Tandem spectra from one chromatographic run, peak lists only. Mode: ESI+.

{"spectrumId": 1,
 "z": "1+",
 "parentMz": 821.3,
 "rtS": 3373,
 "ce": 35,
 "data": [[504.4,5],[519.3,4],[627.2,22],[628.2,49],[641.5,6],[659.1,57],[660.1,100],[789.3,26],[790.1,27],[803.7,5],[804.6,15]]}

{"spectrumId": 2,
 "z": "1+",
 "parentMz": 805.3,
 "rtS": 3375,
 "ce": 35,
 "data": [[611.2,55],[642.6,8],[643.4,72],[772.7,9],[773.4,100]]}

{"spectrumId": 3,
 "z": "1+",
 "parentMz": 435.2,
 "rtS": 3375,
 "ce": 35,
 "data": [[145.1,12],[173.1,7],[185.0,31],[191.1,24],[213.0,13],[245.1,4],[271.2,5],[272.1,10],[273.1,80],[371.2,4],[374.6,10],[375.2,100],[416.3,11],[417.2,10]]}

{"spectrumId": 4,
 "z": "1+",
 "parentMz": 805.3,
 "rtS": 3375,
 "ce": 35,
 "data": [[611.3,39],[612.3,29],[643.2,72],[644.2,57],[773.3,100],[774.4,76]]}

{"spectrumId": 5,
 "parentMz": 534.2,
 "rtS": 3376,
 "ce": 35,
 "data": [[225.1,40],[226.1,20],[228.2,11],[229.1,15],[267.1,15],[287.2,34],[308.8,16],[336.2,18],[353.2,39],[354.2,23],[371.1,62],[372.2,20],[388.1,26],[420.2,10],[423.2,10],[443.9,38],[453.0,18],[462.4,14],[480.3,22],[488.5,10],[498.2,100],[516.3,38]]}

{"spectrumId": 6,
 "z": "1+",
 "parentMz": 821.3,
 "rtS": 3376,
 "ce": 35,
 "data": [[303.6,5],[393.2,4],[507.4,7],[584.4,9],[599.7,5],[625.8,7],[627.1,34],[628.3,41],[642.4,8],[659.3,97],[660.2,100],[754.2,7],[767.8,7],[789.1,22],[790.2,39],[803.5,6],[804.2,8]]}

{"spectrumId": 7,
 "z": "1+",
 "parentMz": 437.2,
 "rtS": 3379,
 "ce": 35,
 "data": [[275.1,100]]}

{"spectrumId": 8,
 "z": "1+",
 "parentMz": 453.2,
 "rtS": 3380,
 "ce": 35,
 "data": [[214.9,4],[271.2,6],[279.3,5],[291.1,100],[293.1,7],[295.3,7],[365.3,15],[370.2,7],[389.6,7],[393.1,6],[406.4,9],[407.2,13],[409.3,9],[417.4,10],[421.3,11],[433.0,11],[434.4,25],[435.3,38],[443.8,5],[453.0,5]]}

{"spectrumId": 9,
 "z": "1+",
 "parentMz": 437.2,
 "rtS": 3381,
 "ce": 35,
 "data": [[275.1,100],[276.2,31]]}

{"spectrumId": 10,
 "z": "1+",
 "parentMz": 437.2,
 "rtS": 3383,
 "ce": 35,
 "data": [[275.1,100]]}

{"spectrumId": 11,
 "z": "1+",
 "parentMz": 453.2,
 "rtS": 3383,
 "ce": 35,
 "data": [[198.0,4],[214.6,4],[223.3,4],[291.1,100],[295.2,4],[309.3,4],[323.4,5],[377.5,5],[393.4,7],[407.5,5],[434.4,8],[435.3,25]]}

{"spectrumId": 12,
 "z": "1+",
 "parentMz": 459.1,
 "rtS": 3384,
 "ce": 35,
 "data": [[193.1,14],[211.0,100],[235.1,9],[253.1,12],[277.1,8],[319.2,6],[423.2,5],[441.0,8]]}

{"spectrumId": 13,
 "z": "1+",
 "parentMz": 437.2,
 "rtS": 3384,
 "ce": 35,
 "data": [[275.1,100],[276.2,20]]}

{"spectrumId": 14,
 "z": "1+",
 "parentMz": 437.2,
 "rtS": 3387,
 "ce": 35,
 "data": [[275.2,100]]}

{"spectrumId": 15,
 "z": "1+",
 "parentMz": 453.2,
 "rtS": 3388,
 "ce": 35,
 "data": [[201.0,8],[291.1,100],[435.1,25]]}

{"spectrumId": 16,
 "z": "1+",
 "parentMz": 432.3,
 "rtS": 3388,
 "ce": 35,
 "data": [[190.0,5],[235.0,4],[236.2,8],[271.0,100]]}

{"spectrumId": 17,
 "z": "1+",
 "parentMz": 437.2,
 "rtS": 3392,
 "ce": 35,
 "data": [[275.1,100],[276.1,20]]}

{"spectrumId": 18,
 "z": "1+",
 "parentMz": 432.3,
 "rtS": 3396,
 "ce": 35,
 "data": [[236.1,6],[271.1,100]]}

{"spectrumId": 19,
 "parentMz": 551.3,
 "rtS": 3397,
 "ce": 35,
 "data": [[203.2,11],[235.4,11],[239.3,26],[256.5,18],[287.2,100],[357.3,19],[360.2,11],[375.4,11],[382.7,22],[387.2,15],[388.4,10],[389.1,30],[400.1,14],[417.1,10],[419.6,14],[491.3,14],[493.3,16],[506.0,25],[510.1,26],[517.4,15],[532.6,40],[533.4,26]]}

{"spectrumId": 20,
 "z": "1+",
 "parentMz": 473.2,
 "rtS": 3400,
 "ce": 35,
 "data": [[225.1,17],[235.1,6],[249.1,7],[267.2,44],[291.2,10],[321.0,4],[333.2,10],[339.1,4],[429.4,4],[437.1,21],[455.1,100],[456.1,5]]}

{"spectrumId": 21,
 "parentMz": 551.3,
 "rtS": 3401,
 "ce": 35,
 "data": [[287.2,100]]}

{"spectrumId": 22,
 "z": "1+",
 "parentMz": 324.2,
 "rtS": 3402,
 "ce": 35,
 "data": [[268.1,100]]}

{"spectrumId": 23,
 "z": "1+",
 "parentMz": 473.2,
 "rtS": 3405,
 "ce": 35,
 "data": [[217.1,4],[225.1,18],[235.1,5],[249.1,12],[267.1,49],[291.1,19],[321.2,5],[333.1,16],[419.0,4],[437.2,23],[455.1,100]]}

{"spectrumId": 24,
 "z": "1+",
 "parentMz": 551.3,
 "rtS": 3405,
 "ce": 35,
 "data": [[287.1,100]]}

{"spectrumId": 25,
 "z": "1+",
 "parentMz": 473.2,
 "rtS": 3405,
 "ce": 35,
 "data": [[225.1,7],[226.2,8],[250.1,7],[267.1,12],[268.2,26],[291.2,6],[292.1,9],[334.2,14],[438.2,21],[456.1,100]]}

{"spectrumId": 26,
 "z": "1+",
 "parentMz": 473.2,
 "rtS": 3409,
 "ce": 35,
 "data": [[217.1,5],[225.2,19],[235.1,4],[249.1,11],[267.2,41],[291.2,17],[321.0,5],[333.2,10],[437.2,19],[455.2,100]]}

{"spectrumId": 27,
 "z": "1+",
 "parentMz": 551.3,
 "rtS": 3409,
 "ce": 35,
 "data": [[287.1,100]]}

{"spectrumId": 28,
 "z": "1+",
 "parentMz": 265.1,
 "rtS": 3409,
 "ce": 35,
 "data": [[108.8,5],[178.0,6],[188.2,7],[192.0,9],[194.9,7],[202.2,4],[206.0,19],[210.0,7],[220.1,34],[223.1,5],[224.2,6],[230.1,11],[238.0,12],[248.1,100],[249.1,4]]}

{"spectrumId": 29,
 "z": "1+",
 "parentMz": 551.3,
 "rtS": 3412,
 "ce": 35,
 "data": [[287.1,100]]}

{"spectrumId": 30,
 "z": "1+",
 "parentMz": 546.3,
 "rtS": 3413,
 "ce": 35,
 "data": [[225.2,29],[243.1,17],[247.0,39],[264.9,27],[305.8,11],[308.2,12],[340.4,17],[366.2,9],[400.3,11],[414.0,24],[426.4,17],[442.1,14],[457.2,23],[483.1,17],[502.2,14],[503.3,15],[505.3,46],[511.7,10],[522.7,19],[527.2,28],[528.1,69],[529.1,100]]}

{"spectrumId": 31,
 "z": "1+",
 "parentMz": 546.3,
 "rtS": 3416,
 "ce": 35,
 "data": [[251.0,18],[265.2,16],[309.2,14],[335.3,19],[349.3,19],[384.2,23],[404.1,31],[413.6,14],[440.9,14],[456.1,23],[460.4,20],[466.2,29],[503.5,20],[505.0,17],[508.1,29],[511.2,17],[523.7,18],[524.9,30],[528.4,100],[529.1,68],[537.1,60],[538.5,30]]}

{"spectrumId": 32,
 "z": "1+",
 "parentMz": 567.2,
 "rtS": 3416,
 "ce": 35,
 "data": [[241.1,5],[267.0,6],[285.0,8],[303.1,100],[320.4,11],[321.1,6],[525.9,9],[549.2,67]]}

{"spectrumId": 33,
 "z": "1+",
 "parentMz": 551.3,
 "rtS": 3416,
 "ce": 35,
 "data": [[287.1,100],[288.1,23]]}

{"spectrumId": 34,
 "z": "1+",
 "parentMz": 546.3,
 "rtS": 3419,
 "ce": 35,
 "data": [[201.2,9],[222.3,9],[236.3,17],[247.1,9],[281.8,39],[283.2,11],[329.3,19],[337.4,9],[414.2,11],[415.2,11],[442.5,34],[465.8,20],[484.4,14],[492.3,8],[493.1,27],[499.9,14],[502.4,11],[505.5,13],[508.4,9],[528.4,100],[529.2,41],[538.2,13]]}

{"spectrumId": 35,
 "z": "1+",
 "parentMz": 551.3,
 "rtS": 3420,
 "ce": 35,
 "data": [[287.1,100],[288.2,24],[533.3,4]]}

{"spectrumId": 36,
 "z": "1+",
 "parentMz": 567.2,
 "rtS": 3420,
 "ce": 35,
 "data": [[239.1,5],[267.1,5],[285.1,15],[302.5,8],[303.2,100],[320.8,11],[523.4,4],[524.4,4],[548.6,17],[549.2,34]]}

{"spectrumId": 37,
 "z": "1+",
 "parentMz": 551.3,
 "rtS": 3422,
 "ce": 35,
 "data": [[287.1,100],[288.1,27]]}

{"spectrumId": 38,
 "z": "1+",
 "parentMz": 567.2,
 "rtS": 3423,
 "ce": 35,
 "data": [[239.0,5],[259.0,5],[285.0,11],[303.2,100],[320.8,9],[413.2,4],[523.0,5],[548.5,8],[549.3,51]]}

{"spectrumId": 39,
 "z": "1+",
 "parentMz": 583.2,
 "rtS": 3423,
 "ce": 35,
 "data": [[257.1,4],[301.1,8],[318.5,8],[319.2,47],[521.2,5],[547.2,23],[564.2,18],[565.2,100]]}

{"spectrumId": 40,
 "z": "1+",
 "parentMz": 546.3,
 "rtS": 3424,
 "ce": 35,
 "data": [[255.4,27],[296.5,40],[301.0,21],[309.2,22],[352.8,28],[384.9,29],[401.4,20],[417.9,38],[418.9,26],[439.1,21],[467.2,49],[469.5,14],[487.4,13],[488.3,13],[489.3,23],[502.3,23],[506.1,69],[511.6,32],[517.1,38],[518.9,44],[529.0,100],[537.9,26]]}

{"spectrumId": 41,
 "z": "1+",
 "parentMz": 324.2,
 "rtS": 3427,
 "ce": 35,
 "data": [[268.2,100]]}

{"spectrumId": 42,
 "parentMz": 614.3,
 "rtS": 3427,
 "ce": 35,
 "data": [[217.9,11],[227.9,25],[249.7,25],[368.2,17],[420.4,76],[423.9,11],[438.3,80],[467.4,17],[468.5,31],[472.6,14],[480.0,11],[526.6,25],[552.6,13],[560.5,22],[566.1,21],[572.4,15],[583.2,12],[591.3,13],[596.2,100],[597.1,22],[599.3,31],[604.8,90]]}

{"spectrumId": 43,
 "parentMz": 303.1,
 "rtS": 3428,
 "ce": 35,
 "data": [[177.1,6],[190.9,5],[193.0,4],[218.1,5],[229.0,11],[243.1,5],[245.0,15],[257.1,22],[261.1,5],[262.0,13],[275.1,13],[282.1,12],[285.1,100],[286.2,5],[293.7,4]]}

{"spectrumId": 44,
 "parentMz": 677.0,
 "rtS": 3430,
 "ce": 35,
 "data": [[294.6,12],[314.1,16],[319.2,10],[411.1,14],[431.2,16],[435.6,14],[450.2,11],[488.3,14],[496.2,14],[524.1,22],[544.4,13],[548.5,26],[551.6,14],[573.5,15],[603.1,13],[609.8,10],[633.4,16],[641.3,16],[645.3,20],[646.3,30],[658.3,58],[659.1,100]]}

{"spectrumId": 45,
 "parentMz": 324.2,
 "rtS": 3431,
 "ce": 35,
 "data": [[212.1,4],[268.2,100]]}

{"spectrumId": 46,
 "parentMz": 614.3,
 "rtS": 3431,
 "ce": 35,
 "data": [[229.2,18],[243.1,14],[260.9,19],[362.6,26],[392.3,16],[420.5,90],[438.4,35],[450.0,31],[454.3,13],[466.0,16],[467.4,94],[477.6,12],[514.7,16],[521.5,16],[525.6,19],[526.3,27],[540.5,23],[555.3,15],[578.1,58],[595.8,15],[596.7,100],[597.5,17]]}

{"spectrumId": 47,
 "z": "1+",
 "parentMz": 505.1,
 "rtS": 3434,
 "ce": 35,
 "data": [[152.9,4],[257.0,100],[281.2,7],[299.1,17],[323.2,5],[365.3,12],[469.2,8],[487.2,19]]}

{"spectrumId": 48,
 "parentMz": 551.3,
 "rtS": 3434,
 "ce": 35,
 "data": [[287.2,100],[533.3,4]]}

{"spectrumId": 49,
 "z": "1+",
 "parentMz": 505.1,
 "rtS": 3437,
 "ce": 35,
 "data": [[152.9,5],[257.0,100],[281.1,7],[299.1,13],[323.2,7],[365.1,9],[469.2,9],[487.2,13]]}

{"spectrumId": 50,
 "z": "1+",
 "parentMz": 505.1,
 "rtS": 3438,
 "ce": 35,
 "data": [[257.1,60],[258.2,100],[282.2,7],[299.0,8],[300.1,16],[324.2,6],[366.2,11],[470.0,15],[487.5,5],[488.2,19]]}

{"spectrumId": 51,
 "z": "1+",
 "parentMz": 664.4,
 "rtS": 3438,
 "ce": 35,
 "data": [[205.3,5],[235.0,7],[291.2,7],[379.3,5],[437.1,8],[495.3,6],[551.9,5],[611.2,100],[643.2,9],[652.6,5]]}

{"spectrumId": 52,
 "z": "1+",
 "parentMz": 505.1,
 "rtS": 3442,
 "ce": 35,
 "data": [[257.1,100],[281.1,8],[299.1,15],[323.1,5],[365.1,8],[469.1,10],[487.2,14]]}

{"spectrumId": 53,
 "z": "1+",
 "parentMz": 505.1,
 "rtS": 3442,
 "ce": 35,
 "data": [[153.0,5],[257.1,68],[258.1,100],[282.1,9],[299.1,9],[300.2,13],[324.1,8],[366.2,11],[470.2,12],[487.3,6],[488.2,21]]}

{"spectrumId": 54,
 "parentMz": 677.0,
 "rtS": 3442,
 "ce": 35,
 "data": [[328.1,15],[337.9,16],[433.0,15],[472.2,12],[477.3,27],[492.2,18],[512.4,17],[513.5,12],[558.0,13],[599.4,23],[609.2,13],[615.3,14],[633.2,13],[636.4,49],[638.1,13],[641.3,18],[645.2,30],[647.1,23],[654.5,20],[658.4,100],[659.7,27],[667.7,19]]}

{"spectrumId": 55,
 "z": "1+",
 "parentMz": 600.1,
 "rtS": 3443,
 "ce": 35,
 "data": [[559.0,100],[576.0,9],[576.6,10]]}

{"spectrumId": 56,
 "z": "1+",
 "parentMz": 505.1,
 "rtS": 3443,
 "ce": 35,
 "data": [[152.9,6],[257.1,100],[258.1,81],[259.1,94],[281.1,4],[283.1,5],[299.2,11],[300.0,6],[301.2,12],[325.2,9],[365.1,10],[367.0,19],[470.0,5],[471.1,21],[489.1,50]]}

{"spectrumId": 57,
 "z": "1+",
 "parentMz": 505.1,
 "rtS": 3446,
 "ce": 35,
 "data": [[153.0,7],[257.1,99],[258.1,100],[281.1,6],[282.1,10],[299.1,14],[300.1,15],[324.2,8],[365.1,5],[366.2,12],[469.1,4],[470.1,16],[487.1,9],[488.1,24]]}

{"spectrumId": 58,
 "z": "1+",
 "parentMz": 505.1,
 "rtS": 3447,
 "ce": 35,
 "data": [[257.1,92],[258.1,78],[259.1,100],[281.2,5],[282.0,5],[283.1,8],[299.3,14],[300.2,13],[301.2,15],[323.1,6],[324.1,5],[325.2,11],[365.2,6],[367.2,11],[471.1,24],[489.1,41]]}

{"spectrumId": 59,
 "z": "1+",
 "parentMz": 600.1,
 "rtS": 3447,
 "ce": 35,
 "data": [[559.0,100],[576.6,9]]}

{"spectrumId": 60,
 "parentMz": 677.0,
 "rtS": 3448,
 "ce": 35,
 "data": [[201.4,26],[430.0,46],[452.2,30],[478.8,52],[503.5,33],[558.2,39],[574.3,42],[586.1,52],[587.3,42],[596.5,26],[608.9,48],[615.3,50],[616.2,31],[616.9,45],[629.4,39],[631.0,29],[633.4,100],[638.3,48],[645.2,66],[646.2,37],[658.0,52],[668.0,32]]}

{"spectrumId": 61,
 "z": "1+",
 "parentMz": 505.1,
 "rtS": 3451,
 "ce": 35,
 "data": [[152.9,4],[257.1,100],[258.1,78],[259.1,87],[281.1,7],[282.2,9],[283.1,13],[299.1,13],[300.3,13],[301.2,10],[323.1,4],[325.2,7],[349.3,4],[365.1,6],[367.2,14],[471.1,22],[488.7,10],[489.3,31]]}

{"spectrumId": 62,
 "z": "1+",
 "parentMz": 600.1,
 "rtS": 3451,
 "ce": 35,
 "data": [[559.0,100],[575.9,4],[576.7,8]]}

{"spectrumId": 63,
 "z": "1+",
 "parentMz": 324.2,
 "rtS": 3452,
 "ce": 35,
 "data": [[268.1,100]]}

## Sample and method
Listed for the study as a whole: Daucus carota, Capsicum annuum, Malus pumila, Brassica oleracea var. italica
Mass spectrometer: LTQ-FT (Thermo Fisher Scientific)
Sample: tissue: fruit; isolate: KDRI2022_SE62_KP015; organism: Fragaria x ananassa
Dataset: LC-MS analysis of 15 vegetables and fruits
